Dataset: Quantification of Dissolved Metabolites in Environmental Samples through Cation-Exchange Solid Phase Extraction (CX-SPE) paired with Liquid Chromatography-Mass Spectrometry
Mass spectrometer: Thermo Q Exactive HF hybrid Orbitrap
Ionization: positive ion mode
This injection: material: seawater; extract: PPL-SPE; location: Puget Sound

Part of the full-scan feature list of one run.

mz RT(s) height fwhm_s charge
227.175 524 2.2e4 18 -
250.128 524 1.9e4 19 -
496.220 524 1.9e4 13 -
438.193 524 1.6e4 7 -
152.057 525 1.3e5 12 -
140.986 525 2.3e4 50 -
113.046 525 1.9e4 9 -
200.112 525 1.7e4 6 -
78.956 526 2.7e4 41 -
137.071 526 2.0e4 14 -
372.961 526 1.9e4 10 -
161.096 526 1.9e4 18 -
226.211 526 1.8e4 8 -
108.081 526 1.7e4 8 -
62.982 527 1.4e5 47 -
138.969 527 1.1e5 62 -
256.059 527 4.2e4 40 -
148.097 527 2.6e4 48 -
275.091 527 2.4e4 41 -
388.124 527 2.2e4 9 -
149.060 527 1.7e4 20 -
141.102 527 1.6e4 9 -
333.169 528 1.2e5 12 -
61.068 528 2.5e4 45 -
188.128 528 2.5e4 25 -
326.160 528 1.8e4 21 -
92.071 528 1.8e4 13 -
162.009 529 1.4e5 40 -
212.033 529 1.1e5 40 -
168.065 529 2.3e4 32 -
216.124 529 2.0e4 12 -
113.060 529 1.6e4 25 -
194.128 529 1.6e4 5 -
181.033 531 3.9e4 36 -
135.044 531 2.0e4 29 -
289.089 531 1.7e4 5 -
314.017 531 2.0e4 33 -
228.159 531 1.9e4 19 -
166.086 532 4.9e4 17 -
181.105 532 4.8e4 15 -
467.147 532 3.6e4 34 -
294.952 532 3.4e4 38 -
187.144 532 2.7e4 53 -
216.095 532 2.6e4 25 -
312.165 532 2.5e4 7 -
144.927 532 2.5e4 40 -
307.129 532 2.2e4 9 -
381.109 532 2.0e4 6 -
284.134 533 1.0e5 12 -
164.007 533 6.9e4 40 -
166.975 533 4.9e4 40 -
368.600 533 3.2e4 10 2
163.075 533 2.9e4 45 -
410.181 533 2.8e4 55 -
216.066 533 2.8e4 43 -
722.509 533 2.7e4 12 -
397.398 533 2.5e4 36 -
302.305 533 2.5e4 61 -
124.041 533 2.2e4 20 -
241.105 533 2.1e4 11 -
398.180 533 2.0e4 17 -
438.178 533 1.9e4 18 -
245.149 533 1.8e4 8 -
218.936 533 1.8e4 13 -
325.161 533 1.8e4 4 -
158.118 533 1.8e4 10 -
198.112 533 1.7e4 11 -
131.162 534 6.4e4 36 -
236.081 534 4.5e4 46 -
181.097 534 2.0e4 8 -
285.181 534 1.6e4 10 -
133.064 535 3.7e4 32 -
275.103 535 3.3e4 49 -
406.203 535 2.8e4 43 -
145.076 535 2.6e4 15 -
90.055 535 2.4e4 43 -
550.709 535 2.3e4 34 -
170.100 535 1.7e4 13 -
461.139 536 5.4e4 37 -
275.277 536 2.5e4 54 -
238.108 536 2.2e4 17 -
220.133 536 2.1e4 27 -
89.108 536 1.9e4 13 -
313.142 536 1.9e4 23 -
182.081 537 1.2e5 9 -
288.203 537 4.6e4 12 -
466.990 537 3.3e4 41 -
475.143 537 2.2e4 7 -
198.149 537 2.0e4 21 -
120.066 538 6.1e4 242 -
464.993 538 4.1e4 13 -
107.071 538 2.4e4 67 -
411.260 538 2.0e4 9 -
229.199 538 1.8e4 9 -
119.049 538 1.8e4 8 -
312.041 538 1.7e4 6 -
354.051 538 1.6e4 7 -
136.076 539 5.6e4 11 -
165.055 539 3.0e4 7 -
354.336 539 3.0e4 7 -
142.123 539 2.4e4 21 -
410.374 539 2.2e4 15 -
372.165 539 1.8e4 9 -
294.134 539 1.8e4 7 -
123.044 539 1.7e4 8 -
213.160 539 1.7e4 17 -
106.053 540 6.1e4 5 -
91.042 540 1.7e4 9 -
91.095 541 2.4e4 27 -
82.049 541 1.9e4 26 -
368.170 541 1.7e4 9 -
503.124 542 9.7e4 26 1
140.959 542 3.2e4 24 -
141.051 542 2.7e4 45 -
224.100 542 2.4e4 49 -
165.091 542 2.3e4 16 -
105.070 542 1.7e4 22 -
308.010 542 1.6e4 9 -
153.102 544 1.8e5 4 -
164.118 544 1.7e5 6 -
246.135 544 1.7e5 4 -
123.055 544 1.6e5 4 -
137.107 544 1.5e5 4 -
365.207 544 1.4e5 5 -
230.140 544 1.4e5 4 -
169.097 544 1.4e5 4 -
162.102 544 1.4e5 4 -
121.076 544 1.4e5 4 -
229.119 544 1.3e5 5 -
168.069 544 1.3e5 23 -
107.061 544 1.3e5 5 -
239.150 544 1.2e5 4 -
228.123 544 1.2e5 6 -
428.275 544 1.2e5 10 -
261.145 544 1.1e5 5 -
135.067 544 1.0e5 5 -
96.081 544 9.6e4 4 -
412.390 544 8.6e4 17 -
241.119 544 8.5e4 5 -
302.244 544 7.5e4 6 -
384.222 544 7.2e4 13 -
120.056 544 7.0e4 7 -
262.129 544 7.0e4 7 -
215.103 544 6.6e4 5 -
226.108 544 5.6e4 11 -
253.119 544 5.0e4 7 -
289.176 544 4.8e4 9 -
317.171 544 4.7e4 9 -
298.176 544 4.7e4 9 -
157.097 545 1.9e5 4 -
191.093 545 1.8e5 5 -
96.056 545 1.8e5 4 -
129.066 545 1.8e5 6 -
143.082 545 1.8e5 4 -
153.077 545 1.8e5 4 -
89.035 545 1.6e5 4 -
155.082 545 1.5e5 14 -
198.124 545 1.5e5 5 -
176.093 545 1.5e5 4 -
144.077 545 1.4e5 5 -
218.103 545 1.4e5 4 -
71.061 545 1.4e5 5 -
195.088 545 1.4e5 4 -
141.066 545 1.4e5 6 -
238.130 545 1.4e5 6 -
247.130 545 1.3e5 4 -
94.066 545 1.2e5 5 -
160.108 545 1.2e5 4 -
252.145 545 1.1e5 7 -
243.135 545 1.0e5 4 -
69.045 545 9.9e4 8 -
151.087 545 9.0e4 4 -
250.130 545 8.9e4 7 -
273.146 545 8.3e4 4 -
127.050 545 8.3e4 4 -
218.140 545 7.8e4 6 -
226.122 545 7.5e4 8 -
174.087 545 7.2e4 5 -
244.119 545 7.1e4 5 -
161.092 545 7.0e4 7 -
200.103 545 6.9e4 6 -
132.077 545 6.7e4 3 -
84.045 545 6.3e4 4 -
162.076 545 6.3e4 22 -
194.092 545 6.2e4 7 -
245.150 545 6.0e4 4 -
84.081 545 4.9e4 11 -
128.071 545 4.2e4 10 -
162.113 547 2.5e4 31 -
504.125 547 3.0e4 7 -
397.579 547 2.8e4 6 -
449.337 547 2.3e4 12 -
368.600 548 2.7e4 8 -
148.097 548 2.4e4 102 -
656.252 548 2.3e4 7 -
288.144 548 2.2e4 20 -
98.097 548 1.7e4 11 -
288.203 549 2.8e4 8 -
563.079 549 2.7e4 9 -
411.946 550 2.7e4 19 -
245.095 550 2.5e4 19 -
182.033 550 2.5e4 20 -
281.149 550 2.1e4 19 -
398.578 550 2.1e4 8 -
283.128 550 1.8e4 9 -
224.128 551 8.8e4 16 -
351.991 551 7.2e4 29 -
409.950 551 6.0e4 24 -
106.053 551 5.8e4 11 -
191.054 551 3.1e4 10 -
275.277 551 1.9e4 10 -
145.076 551 1.9e4 18 -
388.196 551 1.9e4 15 -
326.159 551 1.7e4 6 -
292.015 552 4.0e4 36 -
166.053 552 3.0e4 14 -
467.908 552 2.6e4 19 -
312.144 552 2.6e4 18 -
461.139 552 2.6e4 7 -
330.155 552 2.5e4 17 -
178.058 552 2.4e4 21 -
281.113 552 2.3e4 21 -
154.087 552 2.3e4 20 -
613.245 552 2.2e4 8 -
354.051 552 2.1e4 8 -
304.139 552 2.0e4 8 -
524.216 553 3.0e4 29 -
142.123 553 2.2e4 19 -
227.139 553 2.2e4 18 -
211.297 554 5.7e4 16 -
152.046 554 3.4e4 8 -
385.197 554 3.1e4 21 -
370.186 554 2.5e4 13 -
138.906 554 2.2e4 16 -
210.112 555 3.3e4 26 -
313.142 555 2.4e4 17 -
400.160 555 2.3e4 20 -
238.108 555 2.1e4 16 -
380.172 555 2.1e4 17 -
722.976 555 1.8e4 8 -
680.480 555 1.7e4 7 -
414.175 556 2.9e4 21 -
432.238 556 2.8e4 97 -
428.191 556 2.5e4 18 -
109.101 556 2.5e4 17 -
236.113 556 2.3e4 8 -
384.165 556 2.2e4 21 -
213.160 556 1.8e4 11 -
158.118 556 1.8e4 8 -
208.170 556 1.8e4 11 -
111.081 556 1.7e4 18 -
196.097 557 5.3e4 14 -
133.063 557 3.2e4 12 -
139.988 557 2.3e4 16 -
348.165 557 2.1e4 16 -
295.129 557 2.0e4 12 -
325.139 557 1.7e4 15 -
183.101 557 1.7e4 14 -
82.945 558 1.3e5 27 -
116.071 558 7.7e4 17 -
722.016 558 5.3e4 9 -
79.042 558 3.0e4 125 -
416.191 558 2.3e4 18 -
199.097 558 2.1e4 11 -
257.153 559 1.7e5 23 -
212.897 559 5.7e4 14 -
395.047 559 4.0e4 7 -
714.028 559 4.0e4 9 -
721.054 559 3.8e4 8 -
216.095 559 3.6e4 17 -
293.039 559 2.9e4 20 -
492.324 559 2.9e4 72 -
346.150 559 2.5e4 17 -
186.185 559 2.5e4 21 -
353.207 559 2.4e4 17 -
465.911 559 2.2e4 17 -
198.010 559 1.9e4 7 -
170.027 559 1.8e4 8 -
302.160 559 1.7e4 8 -
267.097 559 1.7e4 8 -
338.050 560 1.8e5 8 -
719.058 560 1.3e5 6 -
446.054 560 1.2e5 6 -
336.053 560 1.2e5 8 -
718.022 560 1.0e5 9 -
448.051 560 7.7e4 7 -
716.025 560 7.1e4 9 -
342.044 560 6.8e4 7 -
707.076 560 5.7e4 7 -
177.044 560 5.7e4 7 -
179.041 560 5.3e4 7 -
285.047 560 5.0e4 7 -
445.383 560 4.1e4 135 -
415.211 560 3.9e4 78 -
521.216 560 3.5e4 38 -
497.060 560 3.5e4 8 -
336.326 560 3.3e4 21 -
187.144 560 2.7e4 21 -
183.996 560 2.6e4 6 -
181.999 560 2.6e4 4 -
313.983 560 2.5e4 7 -
358.149 560 2.4e4 14 -
374.181 560 2.3e4 13 -
401.248 560 2.1e4 20 -
412.159 560 2.0e4 16 -
161.096 560 1.9e4 17 -
140.057 560 1.8e4 16 -
195.113 560 1.8e4 9 -
256.264 560 1.8e4 9 -
340.047 561 1.5e5 8 -
444.057 561 9.7e4 8 -
720.019 561 9.1e4 8 -
499.056 561 6.1e4 6 -
343.006 561 6.0e4 10 -
393.050 561 5.8e4 6 -
345.003 561 5.4e4 7 -
391.053 561 5.3e4 8 -
353.134 561 4.8e4 7 -
287.044 561 4.1e4 6 -
283.050 561 3.2e4 6 -
95.086 561 3.1e4 62 -
389.056 561 3.1e4 5 -
163.075 561 3.1e4 110 -
503.051 561 3.1e4 5 -
341.009 561 3.0e4 8 -
346.999 561 2.5e4 8 -
388.160 561 2.4e4 17 -
156.984 561 2.4e4 7 -
198.149 561 2.4e4 20 -
300.144 561 2.4e4 18 -
214.126 561 2.2e4 19 -
185.165 561 2.2e4 24 -
212.323 561 2.1e4 12 -
386.144 561 2.0e4 13 -
166.086 561 2.0e4 15 -
215.088 561 1.9e4 6 -
229.072 561 1.9e4 14 -
501.054 562 4.5e4 7 -
152.057 562 3.6e4 17 -
372.165 562 3.2e4 21 -
450.048 562 2.6e4 7 -
311.123 562 2.5e4 15 -
252.137 562 2.3e4 19 -
402.176 562 2.2e4 7 -
336.180 562 2.1e4 21 -
398.180 562 2.1e4 14 -
121.029 562 2.1e4 17 -
97.065 562 2.1e4 17 -
140.034 562 2.1e4 8 -
289.176 562 2.0e4 6 -
340.139 562 1.9e4 7 -
374.144 562 1.9e4 15 -
211.867 562 1.8e4 13 -
107.086 562 1.8e4 7 -
128.071 562 1.8e4 8 -
496.220 562 1.7e4 11 -
96.922 562 3.9e4 19 -
224.092 562 3.0e4 33 -
621.036 562 2.6e4 6 -
227.091 562 2.5e4 6 -
469.704 562 2.3e4 18 -
181.086 562 2.2e4 6 -
222.113 562 2.1e4 10 -
266.102 562 2.1e4 16 -
229.199 562 1.9e4 13 -
354.051 562 1.8e4 6 -
269.113 562 1.7e4 7 -
158.118 562 1.7e4 7 -
294.032 563 1.3e5 33 -
349.994 563 1.1e5 27 -
315.158 563 4.6e4 20 -
224.100 563 3.1e4 18 -
284.099 563 2.7e4 10 -
118.111 563 2.3e4 19 -
344.134 563 2.3e4 17 -
125.096 563 2.3e4 22 -
149.060 563 2.1e4 15 -
275.104 563 2.1e4 18 -
505.222 563 1.9e4 12 -
438.178 563 1.8e4 10 -
240.123 563 1.8e4 5 -
180.160 563 1.6e4 7 -
238.093 564 3.8e4 11 -
563.079 564 3.0e4 16 -
288.155 564 2.2e4 9 -
503.124 565 8.7e4 37 1
561.082 565 4.1e4 12 -
312.276 565 2.4e4 4 -
678.996 565 1.9e4 4 -
340.123 566 2.6e4 5 -
93.034 566 2.3e4 7 -
124.040 566 2.3e4 9 -
241.068 567 2.8e4 14 -
170.129 568 1.9e5 6 -
167.093 568 1.8e5 4 -
152.082 568 1.8e5 6 -
166.098 568 1.7e5 7 -
71.061 568 1.7e5 7 -
149.082 568 1.7e5 5 -
156.077 568 1.6e5 10 -
